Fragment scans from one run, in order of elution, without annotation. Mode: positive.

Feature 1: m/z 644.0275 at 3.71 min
# 60-100%
641.0060
# 25-60%
602.0239
# 5-25%
208.9211	309.9597	364.8595	375.9873	393.9755	457.9749	537.8030	552.7722	562.0035	568.3835	603.0233	604.0195	622.0251	641.4425	642.0003	642.4763

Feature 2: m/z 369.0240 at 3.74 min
# 60-100%
247.9258	297.9879	339.0062
# 25-60%
84.0841	125.9911	186.9616	212.9124	237.9667	246.9164	265.1505	269.9356	329.9585	348.0045	348.6893	349.0003	351.2386	355.3154	362.9814

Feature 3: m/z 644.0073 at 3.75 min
# 60-100%
644.0117
# 25-60%
641.0059
# 5-25%
602.0266	641.5092
# 0-5%
184.9605	385.9613	393.9750	555.5220	560.9623	581.2742	581.9521	600.6983	603.0267	617.9520	622.0277	637.9731	641.4039	642.0025

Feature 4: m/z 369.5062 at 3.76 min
# 60-100%
247.9244	339.0128	348.0037	348.9938	349.0163	358.0064
# 25-60%
83.9627	99.9860	138.9912	201.1484	254.9199	262.9868	309.0413	342.9535	348.9370	350.0215	350.9968	360.0028

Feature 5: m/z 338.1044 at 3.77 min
# 60-100%
338.1053
# 25-60%
331.2161
# 5-25%
102.9696	131.0622	181.0030	210.9074	263.0361	273.0993	281.1646	284.9148	309.0635	312.9132	320.1245	320.1805	320.2936	322.9261	327.0569	336.2159

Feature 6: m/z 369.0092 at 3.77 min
# 60-100%
243.9377	247.9317	348.9991	360.0063	369.0134
# 25-60%
120.9749	179.0675	229.9191	243.9869	254.9259	257.0578	299.0353	318.9885	332.7798	337.7116	344.1347	348.7446	358.2210

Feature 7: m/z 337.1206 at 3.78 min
# 60-100%
139.0779	313.2150
# 25-60%
99.9806	127.0373	149.0230	245.9500	251.1377	251.9482	257.2310	258.9184	261.9913	287.9856	306.0959	310.0774	331.0544	331.2099	332.1764	335.2116

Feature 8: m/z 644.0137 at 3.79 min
# 60-100%
644.0101
# 25-60%
641.0001
# 5-25%
602.0226	641.4998
# 0-5%
292.1490	354.9474	418.3266	517.9969	525.5414	538.0091	582.0026	585.5816	603.0295	617.8879	637.9672	641.6345	641.6847	642.5023

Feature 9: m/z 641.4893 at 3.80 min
# 60-100%
602.0256
# 25-60%
274.9387	339.9599	354.0148	387.0023	478.0011	641.4903
# 5-25%
247.9273	265.9847	267.9295	268.9839	290.9954	340.9198	434.8804	452.9610	497.9911	539.9954	593.6905

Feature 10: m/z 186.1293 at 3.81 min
# 60-100%
163.1141
# 5-25%
75.0268	79.0552	93.0392	96.0204	114.9710	120.0455	127.0892	135.9724	145.1008	161.9969	163.0040	164.0584	179.9919	180.0166	181.0096	181.1200	181.9493

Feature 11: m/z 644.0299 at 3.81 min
# 60-100%
640.9997
# 25-60%
602.0208	641.5073
# 5-25%
194.9359	297.9077	301.0763	338.2058	421.4753	455.9839	476.6629	555.9641	582.0222	583.0095	594.9072	603.0405	604.0291	637.9734	641.9954

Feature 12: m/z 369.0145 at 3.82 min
# 60-100%
349.0077	360.0025
# 25-60%
185.9485	229.1121	245.9338	247.9371	263.0830	267.9445	313.9463	328.0771	328.9967	338.9959	347.0525	348.6808	348.7411	350.0594	351.9952	358.0119

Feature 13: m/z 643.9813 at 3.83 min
# 60-100%
602.0192	640.9959
# 25-60%
278.9841	582.0154	601.9294	641.4910
# 5-25%
213.0198	224.9346	250.9309	285.9861	312.9529	337.4145	398.8240	426.0242	535.9520	542.0040	571.9637	575.0284

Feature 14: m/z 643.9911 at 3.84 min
# 60-100%
641.0043
# 25-60%
602.0251
# 5-25%
188.0095	198.8790	237.0852	246.9232	247.9355	290.9908	331.2732	332.1346	338.8739	443.4279	496.4958	522.0120	576.4070	622.0196	641.1208	641.4976

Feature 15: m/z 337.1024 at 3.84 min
# 60-100%
337.1020
# 0-5%
87.0409	129.0457	162.0193	190.0420	199.9778	213.0091	232.8630	233.1095	240.9179	241.8782	272.8773	279.1913	289.1704	291.1062	328.6957	331.0074	334.7847

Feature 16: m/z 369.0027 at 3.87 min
# 60-100%
247.9296
# 25-60%
224.9419	229.9104	243.9420	245.9430	250.9320	271.9423	285.6948	290.9373	298.1860	313.9356	338.0086	339.0042	349.0039	357.4053	358.0144	359.0035	360.0056

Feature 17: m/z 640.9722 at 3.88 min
# 60-100%
602.0223
# 5-25%
253.3066	268.9865	276.7035	288.8983	288.9478	311.9505	327.1489	361.2191	375.8725	422.9293	522.0029	561.5759	562.0057	582.0159	598.4946	618.5547	622.0244

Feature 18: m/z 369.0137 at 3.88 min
# 60-100%
247.9290	269.9393	289.1165	347.9980	348.6636
# 25-60%
118.9836	250.9374	254.9862	307.9511	325.9873	330.9363	331.3522	334.7829	339.1697	348.7061	354.8730	358.0120	360.0255

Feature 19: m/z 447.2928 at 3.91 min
# 60-100%
447.2916
# 5-25%
129.1015	145.0181	162.9945	204.9758	245.0520	250.9343	359.2506	367.0338	412.4536	440.0786	445.2159	445.2960
# 0-5%
106.1226	117.9970	266.0357	296.8672	413.9591

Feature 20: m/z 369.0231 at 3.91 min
# 60-100%
247.9299	358.0035
# 25-60%
125.9926	133.8637	149.1292	161.1316	263.0185	271.9345	285.9413	289.9837	312.9919	313.9431	338.9998	339.2274	346.7013	349.0139	353.1951	358.9930

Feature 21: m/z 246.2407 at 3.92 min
# 60-100%
246.2434
# 5-25%
88.0781	112.9939	159.0035	161.0112	170.9971	172.9982	177.0050	195.0175	223.0246
# 0-5%
160.9385	202.2137

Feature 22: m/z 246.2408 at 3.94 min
# 60-100%
246.2396
# 5-25%
206.9378	210.0407	228.2360
# 0-5%
89.0790	149.1315	185.0541	187.0210	188.9959	203.2154	219.0116	222.9889	227.0518	229.2350	243.0513

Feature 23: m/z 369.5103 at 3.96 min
# 60-100%
307.9922	348.0054	348.9976
# 25-60%
120.9778	147.1163	164.9926	212.9166	243.9322	245.9376	247.9280	255.0377	274.9323	297.9909	327.0220	338.6901	355.9653	358.0229	360.0069

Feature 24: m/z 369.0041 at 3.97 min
# 60-100%
247.9289	349.0028	358.0042	360.0128
# 25-60%
120.9765	139.1452	225.8034	229.9185	243.9312	245.9360	261.0076	296.9413	338.9938	348.7115	348.7426	349.8914	351.2115	357.9037

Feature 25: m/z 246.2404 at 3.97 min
# 60-100%
246.2414
# 5-25%
106.0868	125.0883	219.0202	228.2308
# 0-5%
189.1228	195.0081	199.0379	206.1839	207.0154	209.0663	215.0606	223.0108

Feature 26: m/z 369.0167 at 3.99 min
# 60-100%
247.9308	349.0084	358.0130
# 25-60%
276.7081	288.6972	293.9784	304.9226	308.2285	312.9476	329.9597	333.9669	338.6727	338.7272	338.9993	342.7188	349.0833	359.9886	360.2309

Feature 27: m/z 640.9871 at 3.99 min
# 60-100%
602.0247	637.9785
# 25-60%
206.9217	231.0598	240.9639	294.9881	332.1696	336.9994	373.9457	477.9777	508.8571	523.9953	562.0219	582.0108	596.9948	617.5945	617.9704	636.3712

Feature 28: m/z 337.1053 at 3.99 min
# 60-100%
337.1023
# 5-25%
107.0426	140.0714	143.0069	153.0197	183.9316	193.0826	203.0565	232.9104	243.0498	261.0432	266.0742	267.0815	308.8928	329.2143	331.2121	332.9421	335.2264

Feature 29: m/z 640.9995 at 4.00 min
# 60-100%
641.0023
# 25-60%
602.0199
# 5-25%
212.9102	258.9605	371.9715	377.9767	393.9714	396.8039	468.3970	502.0173	562.0081	567.9345	579.9824	582.0167	599.1736	599.3184	599.5535	603.0414

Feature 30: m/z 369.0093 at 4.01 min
# 60-100%
247.9330
# 25-60%
185.9467	208.9756	244.9191	245.9367	246.9214	267.9637	275.9383	296.9326	301.9086	308.0026	312.8999	322.8623	333.6918	339.2246	348.7211	348.9996	358.0078

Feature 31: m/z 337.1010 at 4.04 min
# 60-100%
337.1014
# 5-25%
245.9220	255.9490	287.1174	292.1325	301.2881	313.2035	331.2113
# 0-5%
185.0317	244.8976	250.9394	251.0495	256.9994	260.8831	291.0305	293.0846	295.2344	307.1297

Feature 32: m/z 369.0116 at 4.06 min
# 60-100%
247.9342	349.0048
# 25-60%
228.9690	229.9233	243.9344	246.9204	267.9422	288.7256	293.9384	296.9930	297.9851	319.2388	330.0043	335.1979	341.2093	348.0105	349.9523	360.0098

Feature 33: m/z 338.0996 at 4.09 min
# 60-100%
119.0863	179.0133	214.0749	228.0847	229.0654	277.9671	287.1060	292.9491	297.0114	299.0561	302.9517	315.9508
# 25-60%
215.0903	262.0156	270.9148	275.1899	276.8929	289.1287

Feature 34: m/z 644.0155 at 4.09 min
# 60-100%
644.0125
# 5-25%
602.0181	641.0023
# 0-5%
235.0956	438.0862	455.9918	462.1140	485.0589	540.0067	577.9615	581.8467	603.0162	617.9704	622.0276	623.0430	640.9338	641.5211	642.0038

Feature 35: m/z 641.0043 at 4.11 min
# 60-100%
641.0037
# 25-60%
602.0210
# 5-25%
179.0185	183.0215	190.9865	217.9258	274.9265	328.3962	455.9948	476.1501	520.0024	541.9991	558.1829	578.0232	582.0455	590.9175	603.0358	622.0332

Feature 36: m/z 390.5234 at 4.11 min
# 60-100%
349.0047
# 25-60%
116.9858	183.1119	206.8249	245.9282	264.9459	276.9807	290.9204	307.9948	308.9919	315.9198	319.0382	335.6539	338.9956	353.1409	360.0107	364.9674	369.0035

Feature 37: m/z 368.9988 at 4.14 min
# 60-100%
171.0596	247.9238	307.9495	313.9418	358.0108
# 25-60%
200.9357	240.9475	271.9306	286.2989	294.9896	297.9855	298.7130	309.9522	312.9377	323.1026	347.7492	348.0004	348.7352

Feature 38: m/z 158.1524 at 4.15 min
# 60-100%
158.1534
# 5-25%
74.9311	76.9297	102.0904	114.9687	125.0076	133.9888	135.0164	135.9602	141.0878	153.9748

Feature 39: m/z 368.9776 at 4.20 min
# 60-100%
247.9299
# 25-60%
128.9716	132.9306	207.9516	227.9831	262.0728	276.9857	298.9917	305.0338	311.1160	314.9298	331.9441	339.7207	342.7815	345.1266	353.9791	356.8982	356.9590

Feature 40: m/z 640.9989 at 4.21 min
# 60-100%
641.0055
# 25-60%
602.0212
# 5-25%
103.9749	136.9192	188.9660	246.9183	311.0628	329.9679	333.9783	338.9903	359.2491	383.9759	455.9691	479.0206	542.0071	554.0204	603.0144	608.0007

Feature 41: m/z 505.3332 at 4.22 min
# 60-100%
505.3365
# 5-25%
158.1472	210.9209	257.1829	275.1989	313.1404	318.9963	353.9842	390.9920	395.1027	398.9977	400.7191	400.9512	439.9520	457.7639	460.9971	462.0045	490.6533

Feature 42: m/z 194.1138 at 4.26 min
# 60-100%
194.1141
# 25-60%
135.0423
# 5-25%
136.9346	142.9733	152.0706	170.9719	190.0086
# 0-5%
174.8854

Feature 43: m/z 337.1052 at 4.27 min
# 60-100%
337.1008
# 5-25%
88.1106	136.9266	171.0246	205.1339	211.9240	215.0231	228.7468	273.1084	285.0869	286.2596	289.1133	310.9075	312.0753
# 0-5%
188.9666	279.0724	293.1382	297.0228

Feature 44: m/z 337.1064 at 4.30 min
# 60-100%
145.0243	261.0436	274.9547	303.0576	313.2015	319.2379	327.9208	332.2193	335.1740
# 25-60%
102.9721	188.9674	208.0174	273.0940	274.8596	280.0053	309.9908	314.8430	331.2348

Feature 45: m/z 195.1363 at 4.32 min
# 60-100%
135.0432
# 5-25%
123.0812	135.0035	137.0937	153.9518	170.1040	177.1239	189.0431	190.9870	192.0168

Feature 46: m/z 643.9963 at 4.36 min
# 60-100%
641.0060
# 25-60%
602.0206	641.5138
# 5-25%
129.0583	150.9848	247.9302	308.1119	395.1738	541.9929	549.4078	582.0126	585.0283	597.9338	603.0252	622.0226	641.0715	641.1822	642.0825

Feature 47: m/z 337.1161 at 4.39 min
# 60-100%
242.9552	331.2212
# 25-60%
131.0826	148.8941	193.9701	203.0600	232.8868	248.9507	252.9749	254.8776	257.0696	290.0530	297.1796	311.0654	314.2085	316.7986	321.2543	335.2114

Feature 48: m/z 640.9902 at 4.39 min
# 60-100%
602.0270
# 25-60%
221.0203	224.8686	324.0772	523.0103
# 5-25%
107.0068	146.9717	212.9071	307.9540	495.1833	510.2479	552.8601	582.7026	591.0847	600.9216	603.0131	626.3508	639.0023

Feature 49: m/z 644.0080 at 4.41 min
# 60-100%
644.0107
# 5-25%
451.4917	602.0214	622.0461	640.9971
# 0-5%
169.1285	189.0341	190.9541	246.9176	321.0014	327.1302	333.9590	494.0122	517.9996	535.9805	582.0308	603.0312	641.9708

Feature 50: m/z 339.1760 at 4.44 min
# 60-100%
337.1008
# 5-25%
105.0143	123.1148	142.9995	154.1291	159.1117	160.9305	188.9716	210.9005	214.1271	274.9193	304.9607	308.0108	311.1933	312.8501	322.2207	337.0392	337.2295

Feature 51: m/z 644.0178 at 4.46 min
# 60-100%
644.0115
# 5-25%
602.0195	641.0019	641.5007
# 0-5%
214.9055	267.0855	287.2007	316.3175	351.0561	354.9053	417.4369	418.3805	552.4326	561.6439	603.0229	607.0620	614.2048	627.0338

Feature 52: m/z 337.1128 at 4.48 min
# 60-100%
331.2155
# 25-60%
75.0253	158.1065	162.0428	207.0873	210.1034	229.0530	274.8890	274.9556	284.1142	287.1259	301.1040	321.0911	321.2046	332.2203	335.1796	335.2224
# 5-25%
132.9861

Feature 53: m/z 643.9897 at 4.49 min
# 60-100%
602.0226	641.0082
# 25-60%
641.5028	642.0067
# 5-25%
212.9095	227.9601	310.0164	334.1063	372.3911	424.9685	457.9622	468.0294	542.0008	544.9877	551.4587	590.9963	599.9323	603.0641

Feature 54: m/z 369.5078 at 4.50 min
# 60-100%
243.9363	247.9350
# 25-60%
120.9800	212.9167	244.9284	245.9345	246.9163	267.7091	271.9314	348.4239	348.9980	350.0229
# 5-25%
253.0738	265.9546	274.9361	282.9371	285.9463	306.9606

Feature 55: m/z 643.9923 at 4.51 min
# 60-100%
641.0034
# 25-60%
246.9218	337.6949	397.4757	413.2090	594.9966	602.0187	618.8997	641.5066
# 5-25%
131.0344	152.9729	257.8996	348.3235	394.8202	532.4943	542.0554	603.0262	642.0136

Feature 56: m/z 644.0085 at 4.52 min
# 60-100%
644.0129
# 5-25%
602.0257	641.0010
# 0-5%
187.1093	266.9289	463.5041	468.9753	505.0781	518.0045	544.8279	562.0723	563.0440	581.9982	603.0312	617.9797	622.5527	632.0262	641.4997

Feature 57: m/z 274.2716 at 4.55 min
# 60-100%
274.2720
# 5-25%
89.0629	106.0883	208.1292	256.2646	263.7255
# 0-5%
180.9231	205.8798	206.9642	212.2363	229.9893	262.9510

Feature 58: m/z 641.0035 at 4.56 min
# 60-100%
641.0021
# 25-60%
602.0170
# 5-25%
234.9985	239.8500	256.2984	262.0461	337.1863	381.1141	440.7266	452.8120	455.9894	518.0255	526.9905	576.8781	577.9942	583.0320	587.9254	602.4163

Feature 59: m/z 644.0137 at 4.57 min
# 60-100%
644.0132
# 25-60%
640.9970
# 5-25%
135.0052	165.8979	246.9357	312.9517	459.0182	523.0048	549.8514	578.9899	602.0210	641.5057	641.7523	641.9940
# 0-5%
180.9877	415.1434	517.2606	541.9914

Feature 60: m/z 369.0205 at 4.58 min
# 60-100%
247.9288
# 25-60%
306.9930	307.7627	339.1826	346.9993	348.7200
# 5-25%
211.9285	221.9367	268.9312	290.7518	314.6887	319.2128	327.6957	338.2037	338.9977	339.8328	348.2863	357.9066

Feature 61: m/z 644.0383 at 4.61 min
# 60-100%
602.0222	640.9939
# 25-60%
157.0012	311.0062	318.6965	429.9274	522.0017	542.9516	631.0131
# 5-25%
298.9832	333.0205	375.0383	479.9713	600.9921	603.0336	603.0723	606.3243	619.1528

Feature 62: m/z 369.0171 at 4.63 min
# 60-100%
185.9449	252.9348	291.9376	298.6743	307.0008	309.9477	318.7025	328.9621	342.9524	349.9663	357.2470
# 25-60%
118.9815	205.1968	241.1015	243.9347	261.9584	318.2112	331.9496

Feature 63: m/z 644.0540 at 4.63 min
# 60-100%
602.0244	641.0120
# 25-60%
154.0229	186.9654	500.8964	522.0043	583.0150	641.5059	642.0126
# 5-25%
133.9641	204.8899	358.0032	494.9679	559.9286	595.7498	609.6012	622.0220	637.9547

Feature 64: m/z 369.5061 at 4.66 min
# 60-100%
338.9885	348.0052	349.0030	358.0096
# 25-60%
145.0141	208.9682	247.9296	267.9106	278.3434	285.9942	292.9166	308.9883	317.9985	329.0010	338.7238	345.6578	351.0276	357.1185

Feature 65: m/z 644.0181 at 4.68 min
# 60-100%
644.0109
# 5-25%
602.0267	641.0065
# 0-5%
268.8969	290.9107	307.9917	340.1895	437.9955	470.0759	500.5213	529.1037	540.0120	548.3217	586.4417	605.0417	617.9650	641.4924	641.9997

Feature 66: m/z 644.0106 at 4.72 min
# 60-100%
644.0111
# 5-25%
602.0231	618.9955	641.0009	641.5400
# 0-5%
163.0184	191.0244	245.0370	248.9856	289.9532	320.2267	346.9097	415.9658	444.1631	485.8289	547.7266	562.0403	563.0035

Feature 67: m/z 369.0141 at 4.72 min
# 60-100%
247.9323	313.9443
# 25-60%
120.9785	151.1242	212.9773	243.9401	246.9248	250.0264	285.9500	310.0199	317.9931	337.9953	339.0029	348.0009	348.6974	348.9929	354.1606	360.0042

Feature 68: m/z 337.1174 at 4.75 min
# 60-100%
182.1229	265.0504	289.0445	310.9207	315.0109	331.2189
# 25-60%
97.0991	133.1017	163.0685	248.9048	312.9510	313.2021	315.8662

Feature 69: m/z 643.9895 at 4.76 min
# 60-100%
641.0051
# 25-60%
602.0250
# 5-25%
99.9872	123.9989	179.0144	304.9639	374.9748	474.8280	477.0050	480.8396	485.8990	521.9818	545.9581	560.9503	589.9018	603.0135	641.5081	642.0151

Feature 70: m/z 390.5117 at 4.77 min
# 60-100%
360.0140
# 25-60%
133.9708	204.9726	247.9305	266.1174	268.9500	271.9294	297.6940	339.7263	347.6657	349.0037	351.9532	358.9961	368.0240	373.9589	376.9999	378.0121	388.0135

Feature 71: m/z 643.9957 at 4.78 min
# 60-100%
641.0045
# 25-60%
602.0159
# 5-25%
99.9864	158.9258	173.9676	274.9285	295.0002	397.2010	413.9805	432.9202	435.9804	467.2924	475.9991	519.9910	539.4081	542.0125	592.4667	641.5139

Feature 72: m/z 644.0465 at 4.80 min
# 60-100%
602.0217	641.0032
# 25-60%
84.0835	131.9768	196.0468	269.9677	435.9745	529.1313	534.9553	542.5850	571.2324	584.6773	596.9894	636.9615
# 5-25%
246.0699	309.9550	335.1198	641.4607

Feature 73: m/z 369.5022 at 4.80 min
# 60-100%
247.9300	349.0012	357.9902
# 25-60%
120.9826	138.9892	153.0173	212.9130	221.9352	230.0855	250.9277	263.0920	307.8924	326.8181	338.9436	338.9984	348.0047	348.6912	360.0070

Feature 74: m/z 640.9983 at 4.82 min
# 60-100%
641.0016
# 25-60%
274.9320
# 5-25%
99.9899	113.9637	214.0656	339.1096	405.1765	425.4466	467.5092	499.5714	535.8969	540.0140	541.0467	550.0651	562.0123	602.0231	617.9796	622.0333

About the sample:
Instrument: impact
This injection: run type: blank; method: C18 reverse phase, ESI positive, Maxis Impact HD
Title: Malawi Legume Study
